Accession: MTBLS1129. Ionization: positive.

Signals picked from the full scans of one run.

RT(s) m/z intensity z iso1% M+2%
421 538.244 4.0e4 1 23 37
421 269.643 3.1e4 2 29 -
421 500.244 1.4e4 - - -
421 290.139 1.1e4 - - -
421 512.283 1.1e4 2 74 -
421 550.386 1.1e4 1 36 -
421 529.258 1.0e4 2 53 -
421 958.539 7.2e3 1 47 -
421 367.180 6.2e3 2 35 -
422 461.265 5.6e4 1 20 5
422 504.533 4.1e4 - - -
422 483.999 2.8e4 - - -
422 502.297 2.7e4 - - -
422 273.163 2.0e4 - - -
422 261.650 1.8e4 - - -
422 421.270 1.6e4 - - -
422 760.927 1.4e4 2 81 -
422 520.774 1.3e4 - - -
422 271.984 8.2e3 - - -
422 940.529 8.1e3 1 44 -
422 443.250 6.7e3 - - -
422 485.152 6.4e3 - - -
422 310.310 5.4e4 1 20 -
422 464.531 3.4e4 1 4 -
422 485.328 2.8e4 1 6 -
422 985.609 2.6e4 1 56 24
422 518.255 1.9e4 - - -
422 487.914 7.6e3 - - -
422 459.218 7.3e3 1 21 -
422 530.254 6.1e3 2 40 -
422 502.798 6.0e3 - - -
422 273.670 1.2e4 - - -
422 271.980 7.2e3 - - -
422 291.145 5.8e3 - - -
423 781.949 6.8e3 2 74 -
423 524.902 8.9e4 1 53 -
423 514.332 1.8e4 2 69 -
423 531.308 1.1e4 2 59 -
423 541.292 9.1e3 2 56 -
423 294.188 9.0e3 - - -
423 506.359 4.0e4 1 25 -
423 282.673 1.8e4 2 30 -
423 530.378 1.0e4 - - -
423 627.470 8.5e3 - - -
424 546.592 8.7e4 1 7 -
424 487.278 7.2e4 - - -
424 543.345 4.0e4 2 57 -
424 546.774 2.2e4 - - -
424 646.276 1.9e4 1 41 17
424 535.861 6.1e3 2 35 -
424 311.163 5.8e3 - - -
424 608.324 4.4e4 1 27 6
424 631.328 2.4e4 1 27 -
424 290.669 2.2e4 2 27 -
424 592.343 7.0e3 1 41 -
424 323.638 1.0e4 2 38 -
424 625.311 1.0e4 - - -
424 614.334 6.0e3 1 33 -
424 600.401 5.9e3 - - -
425 104.108 9.1e4 1 5 -
426 570.470 1.1e4 1 32 -
427 125.987 5.5e4 1 4 -
427 214.918 8.9e3 - - -
428 273.650 1.5e4 - - -
428 530.321 3.5e4 1 21 -
428 367.320 1.3e4 1 24 -
428 508.568 7.4e3 - - -
428 503.246 8.4e3 - - -
428 425.266 2.9e4 1 23 -
428 403.283 1.3e4 1 26 -
429 572.368 6.2e4 1 24 5
429 294.673 2.5e4 2 32 -
429 550.624 7.2e3 - - -
429 344.261 6.5e3 1 18 -
429 450.305 6.3e3 - - -
430 217.104 6.5e3 - - -
430 140.999 1.3e4 - - -
430 627.530 6.5e3 1 42 -
430 706.525 6.2e3 1 41 -
431 546.483 1.4e4 - - -
432 409.163 6.0e3 - - -
432 325.200 1.9e4 1 31 20
432 752.521 9.4e3 - - -
432 357.147 7.3e3 1 22 -
432 286.224 7.1e3 - - -
432 285.221 4.3e4 1 18 -
432 359.151 2.7e4 1 23 36
432 347.195 1.4e4 1 20 -
433 567.272 7.8e3 - - -
433 422.727 7.4e3 1 36 -
433 632.431 6.5e3 1 36 -
433 267.213 1.1e4 1 26 -
433 254.154 6.4e3 - - -
433 735.415 6.6e4 1 38 -
433 484.250 1.8e4 - - -
433 751.391 7.0e3 1 47 -
433 259.166 5.9e3 - - -
433 461.234 8.8e4 1 17 -
433 488.538 4.6e4 - - -
433 969.593 4.3e4 1 46 32
